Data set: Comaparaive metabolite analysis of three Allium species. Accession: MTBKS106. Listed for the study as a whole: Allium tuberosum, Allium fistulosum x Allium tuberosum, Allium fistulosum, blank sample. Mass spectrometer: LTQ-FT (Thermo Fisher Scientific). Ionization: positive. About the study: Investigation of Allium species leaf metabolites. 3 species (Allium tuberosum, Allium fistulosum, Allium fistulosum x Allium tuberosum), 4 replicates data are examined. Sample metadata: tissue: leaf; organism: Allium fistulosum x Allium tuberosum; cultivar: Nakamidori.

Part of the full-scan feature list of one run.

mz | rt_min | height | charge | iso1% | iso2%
376.040 | 0.11 | 8.7e4 | - | - | -
311.003 | 0.11 | 6.2e4 | - | - | -
267.952 | 0.11 | 4.7e4 | - | - | -
267.952 | 0.23 | 5.4e4 | - | - | -
415.449 | 0.23 | 1.5e4 | - | - | -
821.409 | 0.37 | 1.5e4 | - | - | -
267.951 | 0.40 | 8.1e4 | - | - | -
310.002 | 0.40 | 6.8e4 | - | - | -
415.450 | 0.40 | 3.9e4 | - | - | -
311.998 | 0.40 | 2.0e4 | - | - | -
311.001 | 0.45 | 6.7e4 | - | - | -
265.954 | 0.52 | 9.0e4 | - | - | -
307.997 | 0.71 | 4.2e4 | 1 | 20 | 41
814.974 | 0.71 | 2.3e4 | - | - | -
379.039 | 0.71 | 1.5e4 | - | - | -
269.948 | 0.73 | 1.8e4 | - | - | -
265.956 | 0.73 | 1.5e4 | - | - | -
579.272 | 0.73 | 1.5e4 | - | - | -
810.807 | 0.73 | 1.5e4 | - | - | -
821.399 | 0.76 | 1.5e4 | - | - | -
1141.664 | 0.76 | 1.4e4 | - | - | -
547.937 | 0.78 | 1.9e4 | 3 | 139 | -
821.913 | 0.78 | 1.6e4 | - | - | -
312.998 | 0.86 | 2.6e4 | - | - | -
311.992 | 0.86 | 2.3e4 | - | - | -
269.948 | 0.86 | 1.5e4 | - | - | -
810.481 | 0.86 | 1.4e4 | 2 | 65 | -
553.589 | 0.86 | 1.4e4 | - | - | -
265.954 | 0.88 | 7.4e4 | - | - | -
236.184 | 0.88 | 5.4e4 | - | - | -
830.895 | 0.88 | 1.8e4 | - | - | -
834.913 | 0.88 | 1.6e4 | - | - | -
415.449 | 0.88 | 1.6e4 | - | - | -
553.254 | 0.97 | 1.7e4 | - | - | -
610.295 | 1.00 | 5.7e4 | - | - | -
265.954 | 1.05 | 7.6e4 | - | - | -
612.292 | 1.05 | 2.3e4 | - | - | -
540.605 | 1.05 | 1.7e4 | - | - | -
811.343 | 1.05 | 1.7e4 | - | - | -
571.329 | 1.05 | 1.6e4 | - | - | -
